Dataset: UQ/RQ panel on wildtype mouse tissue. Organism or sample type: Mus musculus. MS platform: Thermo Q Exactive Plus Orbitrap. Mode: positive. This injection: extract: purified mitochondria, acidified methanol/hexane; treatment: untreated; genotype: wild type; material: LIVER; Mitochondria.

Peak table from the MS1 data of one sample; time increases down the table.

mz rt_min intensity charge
866.708 4.75 3.1e4 -
810.694 4.75 2.9e4 -
779.690 4.75 2.4e4 -
785.678 4.76 5.1e4 -
957.713 4.76 4.7e4 -
884.695 4.76 4.6e4 -
750.668 4.76 3.5e4 -
799.673 4.76 3.3e4 -
846.619 4.76 3.2e4 -
716.637 4.76 3.2e4 -
983.753 4.76 2.8e4 1
820.724 4.76 2.7e4 -
701.527 4.76 2.7e4 -
851.744 4.76 2.4e4 -
880.758 4.76 2.2e4 -
652.634 4.77 4.3e4 -
699.600 4.77 4.3e4 -
722.661 4.77 4.1e4 -
650.618 4.77 3.9e4 -
929.751 4.77 3.7e4 -
659.490 4.77 3.6e4 -
796.685 4.77 3.6e4 -
945.722 4.77 2.8e4 -
626.596 4.77 2.7e4 -
678.622 4.77 2.4e4 -
764.689 4.77 2.3e4 -
838.722 4.77 2.1e4 -
769.546 4.77 1.5e4 -
910.704 4.78 5.5e4 -
636.997 4.78 5.2e4 2
608.504 4.78 4.9e4 -
625.481 4.78 3.9e4 -
815.682 4.78 3.8e4 -
771.649 4.78 3.3e4 -
623.493 4.78 3.3e4 -
774.682 4.78 3.2e4 -
760.573 4.78 3.2e4 -
872.738 4.78 3.1e4 -
752.649 4.78 3.1e4 1
719.537 4.78 2.6e4 1
890.673 4.78 2.3e4 -
746.556 4.78 2.3e4 -
682.620 4.78 2.0e4 -
990.723 4.78 2.0e4 -
645.003 4.78 2.0e4 -
992.723 4.78 1.8e4 -
609.498 4.78 1.8e4 -
653.624 4.78 1.6e4 -
913.725 4.79 5.5e4 -
605.455 4.79 5.4e4 1
740.499 4.79 5.0e4 -
928.760 4.79 4.9e4 -
775.574 4.79 4.8e4 -
692.648 4.79 4.6e4 -
899.741 4.79 4.5e4 -
602.790 4.79 4.4e4 -
698.601 4.79 4.0e4 -
927.741 4.79 3.9e4 -
689.523 4.79 3.8e4 -
602.386 4.79 3.8e4 -
817.448 4.79 3.7e4 -
778.705 4.79 3.6e4 -
960.744 4.79 3.4e4 -
969.745 4.79 3.3e4 1
954.781 4.79 3.3e4 -
878.784 4.79 3.1e4 -
686.560 4.79 3.0e4 -
645.590 4.79 3.0e4 -
628.385 4.79 2.4e4 -
693.660 4.79 2.4e4 -
852.620 4.79 2.4e4 -
818.465 4.79 2.4e4 -
874.648 4.79 2.3e4 -
635.472 4.79 2.3e4 -
949.662 4.79 2.2e4 -
985.755 4.79 2.2e4 -
989.735 4.79 1.6e4 -
883.682 4.80 5.7e4 -
885.692 4.80 5.5e4 -
907.679 4.80 5.5e4 -
868.700 4.80 5.2e4 -
898.749 4.80 5.1e4 -
843.700 4.80 4.8e4 -
925.712 4.80 4.5e4 -
621.433 4.80 4.3e4 -
688.621 4.80 4.2e4 -
944.721 4.80 4.0e4 1
742.637 4.80 4.0e4 -
858.684 4.80 3.3e4 -
903.743 4.80 3.2e4 -
844.721 4.80 3.1e4 -
854.707 4.80 3.0e4 -
786.595 4.80 2.8e4 -
851.609 4.80 2.7e4 -
807.721 4.80 2.6e4 -
979.792 4.80 2.3e4 -
680.609 4.80 2.2e4 -
879.755 4.80 2.2e4 -
961.760 4.80 2.2e4 -
824.701 4.80 2.1e4 -
879.611 4.80 2.0e4 -
817.681 4.80 1.6e4 -
806.731 4.81 5.0e4 -
703.545 4.81 4.9e4 -
856.687 4.81 4.1e4 -
694.497 4.81 3.7e4 -
665.635 4.81 2.8e4 -
704.528 4.81 2.8e4 -
962.796 4.81 2.7e4 -
864.759 4.81 2.6e4 -
702.535 4.81 2.6e4 -
862.761 4.81 2.3e4 -
714.620 4.81 2.0e4 -
626.484 4.81 1.8e4 -
963.699 4.81 1.6e4 -
723.518 4.82 5.5e4 -
849.741 4.82 3.4e4 -
679.475 4.82 3.4e4 -
740.635 4.82 3.3e4 -
632.554 4.82 3.2e4 -
707.664 4.82 1.9e4 -
781.694 4.82 1.8e4 -
987.755 4.82 1.7e4 -
768.667 4.82 1.6e4 -
712.494 4.83 5.3e4 -
848.749 4.83 5.0e4 -
700.546 4.83 4.8e4 -
738.644 4.83 4.3e4 -
772.452 4.83 2.6e4 -
611.356 4.83 1.9e4 -
980.811 4.83 1.7e4 -
732.487 4.84 4.4e4 -
766.527 4.84 4.1e4 -
766.661 4.84 3.4e4 -
739.637 4.84 3.3e4 -
771.453 4.84 2.4e4 -
770.451 4.84 1.7e4 -
726.462 4.86 5.5e4 -
743.589 4.86 5.0e4 -
730.672 4.86 4.7e4 -
847.616 4.86 4.5e4 -
744.571 4.86 4.3e4 -
882.694 4.86 3.1e4 -
660.491 4.86 3.0e4 -
792.712 4.86 2.6e4 -
760.585 4.86 2.5e4 -
954.767 4.86 2.5e4 1
810.704 4.86 2.5e4 -
785.553 4.86 2.2e4 -
663.688 4.86 1.8e4 -
724.633 4.86 1.8e4 -
693.656 4.86 1.5e4 -
636.639 4.87 4.8e4 -
664.641 4.87 3.2e4 -
663.637 4.87 2.3e4 -
730.556 4.87 2.2e4 -
663.221 4.87 2.0e4 -
653.634 4.87 1.9e4 -
712.613 4.88 3.6e4 -
717.556 4.88 3.4e4 -
815.656 4.88 3.2e4 -
672.511 4.88 3.0e4 -
699.606 4.88 2.5e4 -
929.737 4.88 2.3e4 -
658.497 4.88 2.0e4 -
606.584 4.88 2.0e4 -
626.589 4.88 2.0e4 -
777.580 4.88 1.9e4 -
762.685 4.89 4.8e4 1
865.633 4.89 4.3e4 1
933.696 4.89 4.2e4 -
789.631 4.89 4.2e4 -
934.707 4.89 4.2e4 -
613.620 4.89 3.9e4 -
804.703 4.89 3.6e4 -
826.704 4.89 2.0e4 -
718.543 4.89 1.7e4 -
964.815 4.90 3.2e4 -
936.725 4.90 2.9e4 -
679.480 4.90 2.9e4 -
929.764 4.90 2.3e4 -
840.661 4.90 2.3e4 -
905.641 4.90 2.0e4 -
961.726 4.90 1.9e4 -
607.524 4.91 4.3e4 -
959.739 4.91 3.7e4 -
812.706 4.91 2.6e4 -
975.758 4.91 2.2e4 -
820.743 4.92 3.5e4 1
745.559 4.92 2.5e4 -
744.552 4.92 2.1e4 -
748.558 4.92 2.0e4 -
859.699 4.92 2.0e4 -
764.533 4.92 1.8e4 -
617.486 4.92 1.7e4 -
686.639 4.93 5.6e4 -
618.490 4.93 3.5e4 -
727.505 4.93 3.4e4 -
880.780 4.93 2.5e4 -
712.622 4.93 2.3e4 -
